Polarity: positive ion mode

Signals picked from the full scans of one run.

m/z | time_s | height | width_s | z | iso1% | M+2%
494.295 | 669 | 2.9e1 | 8 | - | - | -
334.236 | 669 | 4.9e1 | 4 | - | - | -
505.226 | 669 | 4.9e1 | 10 | - | - | -
130.970 | 670 | 2.0e1 | 5 | - | - | -
143.961 | 670 | 1.7e1 | 4 | - | - | -
291.184 | 671 | 4.3e1 | 7 | - | - | -
158.001 | 671 | 2.5e1 | 5 | - | - | -
117.963 | 671 | 1.4e1 | 8 | - | - | -
110.023 | 672 | 2.9e1 | 34 | - | - | -
632.151 | 672 | 2.1e1 | 3 | - | - | -
111.522 | 672 | 1.9e1 | 9 | - | - | -
141.960 | 673 | 3.8e1 | 8 | - | - | -
158.006 | 673 | 2.7e1 | 17 | - | - | -
452.216 | 674 | 4.7e1 | 8 | - | - | -
113.968 | 674 | 4.2e1 | 46 | - | - | -
128.953 | 674 | 2.8e1 | 10 | - | - | -
111.989 | 674 | 1.5e1 | 8 | - | - | -
527.204 | 675 | 2.8e1 | 5 | - | - | -
113.017 | 675 | 1.9e1 | 4 | - | - | -
140.998 | 675 | 1.4e1 | 5 | - | - | -
139.990 | 676 | 3.7e1 | 19 | - | - | -
115.972 | 676 | 2.4e1 | 7 | - | - | -
601.221 | 676 | 3.9e1 | 3 | - | - | -
412.179 | 676 | 2.2e1 | 4 | - | - | -
596.262 | 677 | 3.3e1 | 8 | - | - | -
619.213 | 677 | 1.9e1 | 8 | - | - | -
603.209 | 677 | 1.4e1 | 3 | - | - | -
635.156 | 677 | 7.1e1 | 9 | 1 | 40 | -
701.312 | 677 | 4.1e1 | 3 | - | - | -
581.249 | 677 | 3.1e1 | 7 | - | - | -
186.960 | 677 | 2.9e1 | 7 | - | - | -
498.284 | 678 | 2.5e1 | 5 | - | - | -
634.169 | 678 | 2.0e1 | 7 | - | - | -
633.156 | 678 | 5.0e1 | 9 | - | - | -
632.150 | 678 | 3.4e1 | 4 | - | - | -
580.247 | 679 | 7.6e1 | 16 | - | - | -
539.266 | 679 | 2.5e1 | 5 | - | - | -
497.278 | 679 | 8.0e1 | 6 | - | - | -
568.202 | 679 | 2.9e1 | 3 | - | - | -
263.231 | 680 | 2.2e1 | 7 | - | - | -
338.255 | 680 | 1.9e1 | 4 | - | - | -
532.315 | 680 | 6.5e1 | 8 | 1 | 27 | -
561.232 | 680 | 4.8e1 | 4 | - | - | -
355.267 | 680 | 2.8e1 | 3 | - | - | -
498.292 | 680 | 2.3e1 | 5 | - | - | -
775.367 | 680 | 1.9e1 | 3 | - | - | -
182.969 | 680 | 1.8e1 | 5 | - | - | -
337.256 | 681 | 6.1e1 | 9 | - | - | -
354.256 | 681 | 5.9e1 | 10 | - | - | -
184.982 | 681 | 2.7e1 | 14 | - | - | -
143.962 | 681 | 2.2e1 | 10 | - | - | -
538.273 | 681 | 7.2e1 | 7 | - | - | -
538.265 | 682 | 7.0e1 | 4 | - | - | -
505.219 | 682 | 3.1e1 | 5 | - | - | -
111.524 | 682 | 2.5e1 | 20 | - | - | -
470.211 | 682 | 2.8e1 | 5 | - | - | -
1051.510 | 682 | 2.0e1 | 5 | - | - | -
523.253 | 683 | 8.0e1 | 6 | - | - | -
482.294 | 683 | 7.5e1 | 8 | - | - | -
701.322 | 683 | 7.4e1 | 5 | 1 | 40 | -
480.265 | 683 | 6.4e1 | 4 | - | - | -
115.968 | 683 | 2.2e1 | 3 | - | - | -
839.423 | 683 | 1.4e1 | 11 | - | - | -
696.363 | 684 | 2.7e1 | 9 | - | - | -
158.008 | 684 | 1.9e1 | 5 | - | - | -
140.994 | 684 | 1.3e1 | 5 | - | - | -
128.952 | 685 | 1.9e1 | 14 | - | - | -
596.257 | 685 | 2.4e1 | 5 | - | - | -
287.116 | 685 | 1.5e1 | 4 | - | - | -
635.148 | 686 | 3.9e1 | 4 | - | - | -
186.962 | 686 | 2.6e1 | 8 | - | - | -
488.216 | 686 | 7.3e1 | 15 | - | - | -
130.970 | 686 | 1.5e1 | 4 | - | - | -
259.203 | 687 | 2.2e1 | 3 | - | - | -
461.263 | 687 | 1.7e1 | 7 | - | - | -
500.239 | 687 | 4.4e1 | 3 | - | - | -
983.454 | 687 | 3.1e1 | 7 | - | - | -
275.191 | 687 | 2.7e1 | 9 | - | - | -
505.223 | 688 | 5.6e1 | 12 | - | - | -
1024.500 | 688 | 2.7e1 | 6 | - | - | -
460.253 | 689 | 6.5e1 | 7 | - | - | -
500.249 | 689 | 4.2e1 | 6 | - | - | -
955.492 | 689 | 3.5e1 | 4 | 1 | 46 | -
453.208 | 689 | 2.0e1 | 4 | - | - | -
560.148 | 689 | 1.5e1 | 4 | - | - | -
527.209 | 689 | 7.3e1 | 15 | 1 | 44 | -
998.542 | 689 | 2.0e1 | 6 | - | - | -
501.240 | 689 | 1.9e1 | 6 | - | - | -
982.450 | 690 | 5.0e1 | 7 | - | - | -
263.228 | 690 | 3.1e1 | 7 | - | - | -
553.237 | 690 | 2.8e1 | 5 | - | - | -
431.178 | 690 | 2.1e1 | 3 | - | - | -
311.015 | 690 | 1.9e1 | 4 | - | - | -
507.236 | 690 | 4.4e1 | 5 | - | - | -
1041.502 | 690 | 2.6e1 | 5 | - | - | -
702.314 | 690 | 1.9e1 | 3 | - | - | -
637.161 | 690 | 1.8e1 | 4 | - | - | -
482.291 | 691 | 4.3e1 | 4 | - | - | -
1039.576 | 691 | 3.9e1 | 5 | - | - | -
1025.503 | 691 | 2.5e1 | 6 | - | - | -
279.225 | 691 | 1.6e1 | 4 | - | - | -
568.193 | 691 | 5.8e1 | 5 | - | - | -
412.189 | 691 | 5.3e1 | 7 | 1 | 37 | -
511.221 | 691 | 3.9e1 | 4 | - | - | -
546.743 | 691 | 3.6e1 | 3 | 1 | 53 | -
571.206 | 691 | 3.5e1 | 5 | - | - | -
287.616 | 691 | 3.4e1 | 9 | - | - | -
288.618 | 691 | 2.9e1 | 5 | - | - | -
287.117 | 691 | 2.3e1 | 9 | - | - | -
453.221 | 691 | 2.2e1 | 4 | - | - | -
545.744 | 692 | 4.1e1 | 10 | - | - | -
603.197 | 692 | 1.7e1 | 5 | - | - | -
547.760 | 692 | 1.7e1 | 6 | - | - | -
1024.513 | 692 | 3.1e1 | 4 | - | - | -
262.219 | 692 | 2.6e1 | 4 | - | - | -
998.522 | 692 | 2.2e1 | 3 | - | - | -
984.448 | 692 | 1.9e1 | 4 | - | - | -
406.166 | 692 | 1.8e1 | 5 | - | - | -
489.224 | 693 | 3.6e1 | 4 | - | - | -
617.205 | 693 | 1.7e1 | 2 | - | - | -
611.201 | 693 | 1.6e1 | 7 | - | - | -
539.254 | 693 | 7.0e1 | 4 | - | - | -
1024.487 | 693 | 2.4e1 | 4 | - | - | -
407.168 | 693 | 1.5e1 | 5 | - | - | -
544.751 | 694 | 3.2e1 | 6 | - | - | -
632.149 | 694 | 2.6e1 | 10 | - | - | -
539.713 | 694 | 2.0e1 | 4 | - | - | -
1083.430 | 694 | 1.9e1 | 4 | - | - | -
984.475 | 694 | 1.6e1 | 4 | - | - | -
410.168 | 694 | 1.4e1 | 6 | - | - | -
471.197 | 694 | 6.4e1 | 7 | - | - | -
515.287 | 694 | 5.7e1 | 12 | - | - | -
259.203 | 694 | 2.8e1 | 5 | - | - | -
113.018 | 694 | 1.3e1 | 12 | - | - | -
465.152 | 695 | 2.0e1 | 4 | - | - | -
1083.461 | 695 | 1.9e1 | 7 | - | - | -
635.155 | 695 | 5.4e1 | 5 | - | - | -
431.174 | 695 | 3.8e1 | 8 | - | - | -
1149.403 | 695 | 1.9e1 | 6 | - | - | -
992.525 | 696 | 8.1e1 | 8 | 1 | 69 | -
561.353 | 696 | 4.5e1 | 4 | - | - | -
423.256 | 696 | 3.7e1 | 13 | - | - | -
572.206 | 696 | 2.1e1 | 3 | - | - | -
568.198 | 696 | 7.6e1 | 6 | - | - | -
511.220 | 696 | 6.2e1 | 11 | 1 | 49 | -
543.740 | 696 | 3.6e1 | 6 | - | - | -
573.193 | 696 | 3.1e1 | 5 | - | - | -
288.620 | 696 | 2.9e1 | 7 | - | - | -
309.194 | 696 | 2.8e1 | 5 | - | - | -
309.015 | 696 | 1.7e1 | 6 | - | - | -
553.250 | 697 | 4.4e1 | 5 | - | - | -
544.741 | 697 | 3.9e1 | 4 | - | - | -
407.176 | 697 | 2.3e1 | 2 | - | - | -
598.256 | 697 | 1.7e1 | 3 | - | - | -
569.200 | 697 | 6.0e1 | 10 | 1 | 41 | 70
452.211 | 698 | 5.8e1 | 4 | - | - | -
431.162 | 698 | 2.9e1 | 4 | - | - | -
620.230 | 698 | 1.5e1 | 4 | - | - | -
158.963 | 698 | 5.1e1 | 13 | - | - | -
545.236 | 698 | 3.1e1 | 4 | - | - | -
581.249 | 698 | 2.9e1 | 5 | - | - | -
596.269 | 698 | 2.2e1 | 3 | - | - | -
1150.407 | 699 | 1.4e1 | 11 | - | - | -
184.986 | 700 | 2.2e1 | 8 | - | - | -
337.256 | 700 | 7.7e1 | 9 | - | - | -
139.993 | 700 | 3.3e1 | 10 | - | - | -
405.248 | 700 | 2.5e1 | 6 | - | - | -
337.261 | 701 | 7.7e1 | 9 | - | - | -
637.160 | 701 | 2.2e1 | 4 | - | - | -
141.962 | 701 | 3.2e1 | 4 | - | - | -
139.988 | 702 | 3.1e1 | 6 | - | - | -
158.003 | 702 | 2.1e1 | 16 | - | - | -
553.228 | 702 | 1.8e1 | 4 | - | - | -
617.202 | 702 | 1.8e1 | 4 | - | - | -
597.259 | 703 | 5.7e1 | 10 | - | - | -
311.018 | 703 | 3.0e1 | 8 | - | - | -
610.191 | 703 | 1.9e1 | 3 | - | - | -
115.973 | 703 | 1.7e1 | 4 | - | - | -
280.231 | 703 | 2.8e1 | 6 | - | - | -
570.205 | 703 | 2.2e1 | 3 | - | - | -
332.316 | 703 | 1.6e1 | 4 | - | - | -
184.988 | 705 | 2.5e1 | 4 | - | - | -
141.965 | 706 | 3.9e1 | 4 | - | - | -
338.259 | 706 | 1.9e1 | 5 | - | - | -
454.265 | 707 | 5.4e1 | 12 | - | - | -
490.230 | 707 | 1.7e1 | 3 | - | - | -
128.954 | 707 | 2.4e1 | 11 | - | - | -
112.521 | 707 | 1.7e1 | 21 | - | - | -
140.998 | 708 | 1.7e1 | 4 | - | - | -
130.015 | 708 | 1.6e1 | 7 | - | - | -
158.963 | 709 | 5.1e1 | 9 | - | - | -
139.991 | 710 | 4.8e1 | 6 | - | - | -
111.525 | 711 | 3.0e1 | 26 | - | - | -
366.360 | 711 | 2.0e1 | 10 | - | - | -
112.524 | 712 | 1.6e1 | 4 | - | - | -
113.970 | 712 | 4.3e1 | 6 | - | - | -
261.220 | 712 | 2.1e1 | 5 | - | - | -
366.351 | 712 | 1.7e1 | 5 | - | - | -
186.969 | 713 | 3.0e1 | 7 | - | - | -
139.987 | 713 | 4.4e1 | 6 | - | - | -
415.206 | 713 | 1.7e1 | 5 | - | - | -
223.984 | 713 | 1.3e1 | 4 | - | - | -
139.991 | 715 | 4.0e1 | 7 | - | - | -
497.317 | 715 | 3.3e1 | 4 | - | - | -
141.985 | 716 | 2.5e1 | 5 | - | - | -
336.253 | 716 | 3.6e1 | 4 | - | - | -
471.227 | 717 | 3.0e1 | 4 | - | - | -
130.973 | 717 | 1.9e1 | 7 | - | - | -
261.218 | 717 | 1.8e1 | 5 | - | - | -
703.339 | 717 | 1.7e1 | 4 | - | - | -
507.248 | 718 | 5.4e1 | 5 | - | - | -
433.211 | 718 | 4.7e1 | 16 | - | - | -
261.209 | 718 | 1.5e1 | 3 | - | - | -
679.367 | 719 | 4.2e1 | 19 | 1 | 39 | -
113.968 | 719 | 3.9e1 | 15 | - | - | -
128.956 | 719 | 2.0e1 | 13 | - | - | -
677.334 | 720 | 2.8e1 | 4 | 1 | 50 | -
140.995 | 721 | 2.3e1 | 5 | - | - | -
112.520 | 721 | 1.8e1 | 7 | - | - | -
839.437 | 723 | 2.2e1 | 10 | - | - | -
141.967 | 723 | 4.4e1 | 6 | - | - | -
357.249 | 724 | 3.1e1 | 9 | - | - | -
223.988 | 724 | 1.5e1 | 4 | - | - | -
545.357 | 724 | 1.5e1 | 9 | - | - | -
110.023 | 725 | 2.9e1 | 27 | - | - | -
111.526 | 726 | 2.9e1 | 2 | - | - | -
130.971 | 726 | 1.4e1 | 9 | - | - | -
115.969 | 727 | 2.2e1 | 7 | - | - | -
158.962 | 728 | 4.5e1 | 6 | - | - | -
436.257 | 728 | 3.6e1 | 3 | - | - | -
337.256 | 728 | 2.0e1 | 4 | - | - | -
401.267 | 728 | 2.5e1 | 3 | - | - | -
277.173 | 729 | 6.2e1 | 3 | - | - | -
113.018 | 729 | 2.2e1 | 10 | - | - | -
262.137 | 729 | 1.8e1 | 4 | - | - | -
297.133 | 729 | 1.7e1 | 3 | - | - | -
518.288 | 730 | 5.9e1 | 9 | - | - | -
597.269 | 730 | 5.3e1 | 9 | - | - | -
597.257 | 731 | 4.7e1 | 8 | - | - | -
296.135 | 731 | 1.9e1 | 7 | - | - | -
241.877 | 731 | 1.5e1 | 5 | - | - | -
480.277 | 731 | 2.8e1 | 3 | - | - | -
158.005 | 731 | 2.6e1 | 3 | - | - | -
337.262 | 732 | 3.1e1 | 7 | - | - | -
619.237 | 732 | 2.6e1 | 8 | - | - | -
115.966 | 732 | 2.3e1 | 4 | - | - | -
140.998 | 732 | 2.0e1 | 10 | - | - | -
182.962 | 732 | 1.8e1 | 4 | - | - | -
679.371 | 733 | 2.6e1 | 5 | - | - | -
145.954 | 733 | 1.4e1 | 6 | - | - | -
598.250 | 734 | 2.7e1 | 6 | - | - | -
580.257 | 734 | 4.8e1 | 5 | - | - | -
158.963 | 735 | 3.9e1 | 4 | - | - | -
143.962 | 736 | 3.8e1 | 17 | - | - | -
101.074 | 736 | 1.3e1 | 13 | - | - | -
139.987 | 737 | 4.2e1 | 5 | - | - | -
679.358 | 737 | 1.9e1 | 5 | - | - | -
184.984 | 738 | 3.7e1 | 28 | - | - | -
433.208 | 738 | 3.7e1 | 10 | - | - | -
128.954 | 738 | 2.0e1 | 3 | - | - | -
113.020 | 739 | 2.2e1 | 9 | - | - | -
110.021 | 739 | 2.4e1 | 4 | - | - | -
415.203 | 740 | 3.7e1 | 10 | 1 | 27 | -
110.024 | 740 | 2.6e1 | 9 | - | - | -
261.218 | 741 | 1.7e1 | 4 | - | - | -
158.005 | 741 | 2.3e1 | 17 | - | - | -
112.522 | 743 | 2.2e1 | 11 | - | - | -
703.342 | 743 | 2.1e1 | 7 | - | - | -
140.997 | 743 | 2.1e1 | 8 | - | - | -
223.984 | 745 | 1.6e1 | 12 | - | - | -
337.259 | 746 | 1.4e1 | 5 | - | - | -
158.964 | 746 | 3.7e1 | 3 | - | - | -
415.199 | 747 | 2.4e1 | 5 | - | - | -
335.242 | 748 | 3.0e1 | 4 | - | - | -
241.868 | 748 | 1.6e1 | 4 | - | - | -
340.339 | 749 | 1.9e1 | 6 | - | - | -
840.418 | 749 | 1.4e1 | 6 | - | - | -
142.998 | 749 | 1.3e1 | 6 | - | - | -
110.022 | 750 | 3.1e1 | 18 | - | - | -
113.969 | 751 | 3.6e1 | 29 | - | - | -
154.971 | 751 | 1.4e1 | 4 | - | - | -
433.209 | 751 | 2.5e1 | 6 | - | - | -
412.187 | 751 | 1.4e1 | 10 | - | - | -
130.969 | 751 | 1.3e1 | 10 | - | - | -
143.962 | 752 | 4.1e1 | 30 | - | - | -
263.232 | 752 | 2.0e1 | 5 | - | - | -
184.985 | 752 | 3.8e1 | 12 | - | - | -
158.008 | 753 | 2.3e1 | 8 | - | - | -
128.955 | 753 | 1.7e1 | 8 | - | - | -
100.018 | 754 | 1.4e1 | 6 | - | - | -
140.999 | 755 | 2.8e1 | 8 | - | - | -
149.026 | 755 | 4.3e1 | 12 | - | - | -
301.134 | 755 | 3.4e1 | 8 | - | - | -
184.981 | 755 | 3.0e1 | 4 | - | - | -
186.964 | 755 | 2.5e1 | 8 | - | - | -
141.964 | 756 | 4.3e1 | 5 | - | - | -
340.344 | 756 | 2.4e1 | 9 | - | - | -
101.076 | 757 | 1.4e1 | 8 | - | - | -
158.964 | 758 | 4.1e1 | 10 | - | - | -
335.244 | 758 | 1.7e1 | 4 | - | - | -
223.982 | 758 | 1.9e1 | 6 | - | - | -
139.991 | 760 | 5.9e1 | 25 | - | - | -
100.015 | 762 | 1.4e1 | 13 | - | - | -
140.994 | 762 | 2.8e1 | 6 | - | - | -
839.429 | 762 | 2.5e1 | 18 | - | - | -
545.359 | 764 | 1.4e1 | 4 | - | - | -
113.969 | 765 | 2.7e1 | 22 | - | - | -
112.522 | 765 | 2.5e1 | 15 | - | - | -
110.025 | 766 | 2.0e1 | 6 | - | - | -
112.521 | 766 | 2.1e1 | 16 | - | - | -
141.965 | 767 | 4.4e1 | 4 | - | - | -
158.963 | 767 | 3.6e1 | 10 | - | - | -
531.239 | 767 | 1.9e1 | 3 | - | - | -
128.956 | 767 | 1.7e1 | 3 | - | - | -
140.961 | 767 | 1.5e1 | 5 | - | - | -
184.984 | 768 | 5.4e1 | 14 | - | - | -
115.969 | 768 | 3.1e1 | 36 | - | - | -
110.022 | 768 | 2.6e1 | 29 | - | - | -
140.998 | 768 | 2.7e1 | 11 | - | - | -
429.301 | 768 | 1.8e1 | 3 | - | - | -
839.417 | 770 | 2.1e1 | 5 | - | - | -
471.228 | 770 | 2.0e1 | 5 | - | - | -
241.880 | 771 | 1.8e1 | 7 | - | - | -
139.992 | 772 | 5.9e1 | 9 | - | - | -
491.243 | 772 | 2.2e1 | 4 | - | - | -
145.955 | 772 | 1.5e1 | 6 | - | - | -
158.002 | 772 | 1.6e1 | 4 | - | - | -
186.962 | 773 | 3.1e1 | 4 | - | - | -
142.984 | 773 | 1.3e1 | 4 | - | - | -
839.444 | 774 | 2.3e1 | 4 | - | - | -
471.225 | 774 | 1.5e1 | 4 | - | - | -
223.984 | 774 | 1.7e1 | 3 | - | - | -
491.249 | 775 | 2.9e1 | 5 | - | - | -
509.262 | 776 | 5.6e1 | 5 | - | - | -
143.964 | 776 | 3.7e1 | 7 | - | - | -
509.253 | 776 | 4.6e1 | 10 | - | - | -
340.343 | 776 | 3.7e1 | 14 | - | - | -
186.973 | 777 | 2.8e1 | 4 | - | - | -
158.966 | 777 | 3.0e1 | 6 | - | - | -
182.965 | 778 | 3.0e1 | 5 | - | - | -
338.264 | 778 | 4.4e1 | 15 | - | - | -
531.237 | 778 | 3.8e1 | 7 | - | - | -
334.302 | 778 | 3.0e1 | 5 | - | - | -
565.162 | 778 | 1.4e1 | 4 | - | - | -
546.291 | 779 | 3.9e1 | 3 | - | - | -
622.321 | 779 | 1.9e1 | 4 | - | - | -
241.878 | 780 | 1.5e1 | 6 | - | - | -
660.327 | 780 | 3.4e1 | 7 | - | - | -
491.243 | 780 | 2.8e1 | 4 | - | - | -
334.296 | 780 | 2.5e1 | 5 | - | - | -
545.356 | 781 | 2.9e1 | 4 | - | - | -
101.078 | 781 | 2.0e1 | 8 | - | - | -
473.239 | 781 | 1.6e1 | 4 | - | - | -
112.521 | 781 | 2.4e1 | 4 | - | - | -
898.425 | 781 | 2.3e1 | 6 | - | - | -
840.430 | 781 | 2.1e1 | 4 | - | - | -
749.357 | 781 | 1.7e1 | 7 | - | - | -
902.914 | 781 | 1.7e1 | 7 | - | - | -
335.244 | 782 | 5.8e1 | 10 | - | - | -
588.327 | 782 | 5.6e1 | 7 | - | - | -
303.674 | 782 | 2.5e1 | 6 | - | - | -
902.892 | 782 | 1.9e1 | 4 | - | - | -
223.988 | 782 | 1.7e1 | 4 | - | - | -
466.697 | 782 | 4.0e1 | 7 | - | - | -
855.447 | 782 | 2.5e1 | 4 | - | - | -
693.406 | 783 | 7.6e1 | 12 | - | - | -
926.351 | 783 | 3.5e1 | 9 | - | - | -
550.378 | 783 | 6.0e1 | 10 | - | - | -
839.437 | 783 | 3.1e1 | 8 | - | - | -
112.517 | 783 | 2.3e1 | 4 | - | - | -
243.879 | 783 | 1.8e1 | 4 | - | - | -
271.077 | 784 | 3.6e1 | 5 | - | - | -
855.429 | 784 | 2.0e1 | 7 | - | - | -
929.370 | 784 | 1.8e1 | 7 | - | - | -
165.989 | 784 | 1.5e1 | 3 | - | - | -
550.385 | 784 | 7.1e1 | 11 | - | - | -
143.963 | 784 | 3.9e1 | 5 | - | - | -
975.368 | 784 | 1.9e1 | 5 | - | - | -
789.360 | 784 | 1.6e1 | 4 | - | - | -
891.488 | 785 | 7.3e1 | 5 | - | - | -
158.964 | 785 | 3.1e1 | 7 | - | - | -
634.390 | 785 | 1.7e1 | 7 | - | - | -
649.335 | 785 | 1.4e1 | 3 | - | - | -
115.969 | 786 | 3.0e1 | 19 | - | - | -
464.699 | 786 | 2.0e1 | 4 | - | - | -
271.182 | 786 | 4.2e1 | 6 | - | - | -
595.256 | 787 | 6.2e1 | 7 | - | - | -
271.178 | 787 | 3.7e1 | 9 | - | - | -
467.190 | 787 | 1.7e1 | 6 | - | - | -
927.384 | 788 | 2.2e1 | 5 | - | - | -
145.956 | 788 | 2.0e1 | 14 | - | - | -
493.138 | 788 | 1.9e1 | 6 | - | - | -
713.417 | 788 | 1.8e1 | 5 | - | - | -
184.983 | 789 | 5.6e1 | 11 | - | - | -
353.257 | 789 | 5.0e1 | 7 | - | - | -
335.246 | 789 | 3.8e1 | 5 | - | - | -
182.963 | 789 | 3.8e1 | 17 | - | - | -
464.198 | 789 | 2.5e1 | 3 | - | - | -
101.073 | 789 | 1.8e1 | 5 | - | - | -
279.188 | 790 | 3.0e1 | 2 | - | - | -
